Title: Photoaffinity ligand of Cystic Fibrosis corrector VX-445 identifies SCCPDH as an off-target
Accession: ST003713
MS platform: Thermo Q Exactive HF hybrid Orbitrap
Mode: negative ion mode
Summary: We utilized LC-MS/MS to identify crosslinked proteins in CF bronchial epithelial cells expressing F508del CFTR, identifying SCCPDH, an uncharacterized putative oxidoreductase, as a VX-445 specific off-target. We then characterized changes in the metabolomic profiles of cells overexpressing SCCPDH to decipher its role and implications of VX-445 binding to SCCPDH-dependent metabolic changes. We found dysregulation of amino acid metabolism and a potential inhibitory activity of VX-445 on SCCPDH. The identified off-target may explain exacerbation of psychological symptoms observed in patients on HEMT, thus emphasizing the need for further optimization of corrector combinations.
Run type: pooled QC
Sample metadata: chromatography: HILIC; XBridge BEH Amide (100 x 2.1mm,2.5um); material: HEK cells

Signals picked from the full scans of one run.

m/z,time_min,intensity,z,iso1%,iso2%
162.939,2.04,1.6e4,-,-,-
231.943,2.05,5.9e4,-,-,-
316.921,2.05,4.8e4,-,-,-
197.906,2.05,3.7e4,-,-,-
199.901,2.05,1.7e4,-,-,-
244.897,2.05,1.5e5,-,-,-
106.041,2.05,1.3e5,-,-,-
93.046,2.05,6.8e4,-,-,-
149.912,2.05,4.1e4,-,-,-
193.910,2.05,3.3e4,-,-,-
312.963,2.05,2.5e4,-,-,-
134.894,2.05,2.0e4,-,-,-
221.874,2.05,1.6e4,-,-,-
161.913,2.06,4.7e4,-,-,-
209.949,2.06,4.6e4,-,-,-
265.912,2.06,2.5e4,-,-,-
336.879,2.06,2.2e4,-,-,-
137.035,2.06,1.2e5,-,-,-
249.892,2.06,6.9e4,-,-,-
248.894,2.06,1.8e4,-,-,-
497.168,2.07,6.4e4,-,-,-
242.900,2.07,5.4e4,-,-,-
224.909,2.07,4.3e4,-,-,-
244.903,2.07,2.0e4,-,-,-
212.884,2.07,4.8e4,-,-,-
215.880,2.07,2.4e4,-,-,-
198.904,2.07,1.9e4,-,-,-
310.967,2.07,5.1e4,-,-,-
401.899,2.07,2.8e4,-,-,-
308.967,2.07,2.7e4,-,-,-
186.905,2.07,2.2e4,-,-,-
103.920,2.08,1.7e5,-,-,-
213.916,2.08,6.4e4,-,-,-
186.897,2.08,3.8e4,-,-,-
248.080,2.08,3.9e4,-,-,-
213.883,2.08,3.7e4,-,-,-
170.884,2.08,4.8e4,-,-,-
226.909,2.08,2.9e4,-,-,-
590.381,2.08,2.6e4,-,-,-
122.893,2.08,1.5e5,-,-,-
